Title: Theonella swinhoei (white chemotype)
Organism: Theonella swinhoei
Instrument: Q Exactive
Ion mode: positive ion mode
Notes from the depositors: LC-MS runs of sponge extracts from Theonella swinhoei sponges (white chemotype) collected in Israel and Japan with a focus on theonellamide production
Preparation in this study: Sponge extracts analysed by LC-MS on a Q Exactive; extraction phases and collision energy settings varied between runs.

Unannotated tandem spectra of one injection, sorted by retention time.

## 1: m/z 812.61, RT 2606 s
# m/z (Th),RA
171.138,760
172.141,75
175.133,38
199.169,239
200.172,30
227.013,23
227.200,280
228.204,38
229.009,170
233.174,21
255.232,999
256.235,177
357.018,22
359.014,63
423.344,26

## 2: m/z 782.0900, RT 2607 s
# m/z (Th),RA
167.034,104
168.037,37
281.172,40
301.140,111
393.297,999
394.300,85
413.266,430
414.268,36

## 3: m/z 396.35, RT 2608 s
# m/z (Th),RA
90.056,617
132.102,261
149.023,668
150.027,903
151.028,999
152.031,418
153.033,29
167.034,27
168.037,37
169.039,71
170.042,26

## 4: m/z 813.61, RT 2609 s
# m/z (Th),RA
171.138,754
172.141,101
175.133,26
199.169,156
200.172,24
227.013,22
227.200,169
228.204,35
229.009,129
255.232,999
256.235,192
257.238,23
357.017,21
359.013,44
423.345,30

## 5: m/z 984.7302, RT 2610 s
# m/z (Th),RA
149.023,999
150.027,89
157.122,310
159.138,73
167.034,81
173.118,44
175.133,557
176.136,51
193.966,64
211.976,72
227.200,45
233.175,202
234.178,42
259.169,68
266.958,140
291.216,45
299.062,58
310.310,52
324.101,55
359.028,131
360.030,65
379.084,81

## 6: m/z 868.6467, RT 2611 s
# m/z (Th),RA
121.029,24
133.086,34
149.023,999
150.027,46
157.122,160
158.126,23
159.138,32
167.034,128
175.133,300
176.136,30
193.966,47
211.976,103
233.175,106
235.976,38
255.932,21
273.943,28
285.009,28
299.061,40
307.263,22
355.069,43
359.028,40
367.268,24

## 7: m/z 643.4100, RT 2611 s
# m/z (Th),RA
149.023,191
157.122,143
165.971,149
175.133,470
193.966,771
211.977,999
212.980,110
226.007,129
233.174,134
242.002,211
244.017,99
262.100,121
269.996,200
285.991,157
288.006,116
288.081,212
306.091,248
323.094,242
324.101,276
338.132,204
382.122,112
418.215,99

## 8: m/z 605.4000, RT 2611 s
# m/z (Th),RA
149.023,232
157.122,72
175.133,153
217.998,168
222.991,208
227.013,320
241.002,244
283.263,59
319.011,62
330.123,137
335.116,426
336.120,77
341.992,73
353.127,999
354.130,163
357.018,122
371.007,124
371.137,54
465.251,72
483.131,112
577.378,60
595.258,57

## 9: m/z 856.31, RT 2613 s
# m/z (Th),RA
191.179,476
199.169,581
211.976,380
227.201,675
231.211,507
233.174,595
235.977,667
255.232,999
271.942,679
273.932,742
289.953,387
316.013,270
318.930,516
325.987,294
341.993,305
342.991,301
348.100,351
359.027,345
411.398,290
467.370,308
853.585,383
854.577,299

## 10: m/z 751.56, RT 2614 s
# m/z (Th),RA
175.133,25
199.169,908
200.173,118
227.200,999
228.204,162
255.232,25

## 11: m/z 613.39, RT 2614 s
# m/z (Th),RA
105.034,999
149.023,441
193.977,251
202.076,129
211.988,191
235.027,119
263.057,200
306.102,444
307.102,180
316.013,428
317.014,148
319.011,303
323.982,238
324.112,286
326.979,122
334.024,230
341.993,831
342.993,262
344.990,282
350.091,301
351.093,124
436.108,162

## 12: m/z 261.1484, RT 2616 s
# m/z (Th),RA
57.071,171
71.086,170
101.060,86
111.044,83
121.029,57
129.055,59
149.023,999
150.027,99

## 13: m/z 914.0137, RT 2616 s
# m/z (Th),RA
213.185,482
227.200,999
233.175,898
291.216,204
355.070,299
359.027,346
407.816,232
425.827,626
426.829,227
443.838,327
477.384,359
478.387,254
481.817,873
482.818,261
505.341,211
523.389,318
621.418,209
679.463,258
737.500,206
795.546,241
853.588,289
911.628,597

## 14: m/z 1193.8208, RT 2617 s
# m/z (Th),RA
149.023,999
150.027,313
151.028,73
167.034,110
168.037,35
171.005,81
189.016,106
301.141,378
302.144,53
413.266,799
414.269,204

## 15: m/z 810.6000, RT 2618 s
# m/z (Th),RA
171.138,680
193.977,136
211.988,85
227.201,104
229.008,136
255.232,999
306.102,213
307.101,106
316.013,267
317.013,96
319.011,110
323.982,152
324.113,127
334.023,113
341.993,445
342.993,170
344.989,92
350.092,180
368.102,92
436.107,147
437.107,98
446.222,95

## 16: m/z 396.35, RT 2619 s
# m/z (Th),RA
90.056,505
132.102,214
149.023,689
150.027,885
151.028,999
152.031,403
153.034,31
167.034,24
168.037,42
169.039,54
170.041,27

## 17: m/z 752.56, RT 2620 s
# m/z (Th),RA
171.138,229
172.141,28
175.133,36
199.169,903
200.173,128
211.976,22
227.200,999
228.204,177
255.232,317
256.235,57
336.174,51
337.182,72
355.193,30

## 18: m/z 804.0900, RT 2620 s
# m/z (Th),RA
171.005,37
189.016,62
301.141,310
302.144,64
413.266,999
414.269,296
415.270,41

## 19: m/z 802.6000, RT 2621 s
# m/z (Th),RA
167.034,119
168.037,53
171.005,40
189.016,68
301.141,320
302.144,40
335.117,38
353.127,81
413.266,999
414.269,228

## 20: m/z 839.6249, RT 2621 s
# m/z (Th),RA
117.091,148
123.117,27
149.023,999
150.027,33
157.122,49
163.148,27
167.034,116
175.133,81
191.179,31
231.211,30
233.174,27
341.305,50

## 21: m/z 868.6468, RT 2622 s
# m/z (Th),RA
121.029,28
149.023,999
150.027,52
157.122,102
159.138,26
167.034,124
175.133,211
193.966,56
211.976,121
233.174,66
255.932,34
257.004,39
273.943,41
285.010,27
299.062,46
355.071,24
359.027,35
499.388,94
500.392,34
505.334,26
586.262,42
679.462,30

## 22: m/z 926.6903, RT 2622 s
# m/z (Th),RA
133.086,35
149.023,369
150.027,44
157.122,149
159.138,34
175.133,274
223.064,42
225.043,35
233.174,93
299.062,89
359.028,40
403.204,57
404.207,63
405.213,41
425.824,41
537.310,999
538.314,347
621.419,35
795.542,33
853.590,31
908.747,36
911.626,34

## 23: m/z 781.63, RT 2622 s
# m/z (Th),RA
167.034,216
168.037,53
241.179,38
281.171,36
301.141,103
393.297,999
413.266,447

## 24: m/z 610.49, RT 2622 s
# m/z (Th),RA
149.023,999
193.965,80
194.973,75
211.976,77
222.969,95
229.009,108
285.009,420
305.104,129
306.101,179
311.294,876
312.296,121
315.014,86
316.013,125
322.984,96
324.111,90
334.025,112
340.994,297
341.993,417
350.092,123
355.069,102
356.069,74
406.408,75

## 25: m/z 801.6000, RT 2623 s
# m/z (Th),RA
167.034,782
168.037,195
189.015,31
279.157,25
301.141,249
335.115,56
353.126,72
413.266,999

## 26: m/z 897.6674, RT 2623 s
# m/z (Th),RA
149.023,999
150.027,111
157.122,323
175.133,605
181.966,116
211.976,144
221.961,771
233.175,215
239.972,614
266.958,112
282.951,210
283.961,154
300.963,135
359.029,104
377.188,143
505.338,93
563.374,102
621.419,117
679.458,144
737.503,128
795.550,102
853.590,142

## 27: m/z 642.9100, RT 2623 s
# m/z (Th),RA
149.023,280
157.122,85
165.971,146
175.133,204
193.966,647
193.992,110
211.977,999
212.980,114
226.008,107
242.002,240
244.018,98
246.034,91
255.961,88
262.102,104
269.997,194
285.991,161
288.008,90
288.080,186
306.090,238
323.093,267
324.101,294
338.133,175

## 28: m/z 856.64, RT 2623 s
# m/z (Th),RA
191.179,713
199.169,755
227.201,999
231.211,851
233.175,966
235.977,548
255.232,953
271.943,529
273.932,499
283.263,325
316.013,376
318.929,359
341.992,604
342.991,287
350.093,281
359.029,482
402.131,287
411.398,598
737.502,298
795.544,283
853.587,342
854.583,440

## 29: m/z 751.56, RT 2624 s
# m/z (Th),RA
157.123,21
171.138,584
172.141,65
175.133,53
199.169,915
200.173,139
227.200,999
228.204,162
255.232,815
256.235,140
337.182,20

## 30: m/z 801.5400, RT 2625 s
# m/z (Th),RA
167.034,999
168.037,195
189.016,29
301.141,255
335.115,61
353.125,102
354.129,21
391.287,22
413.266,934
447.346,20
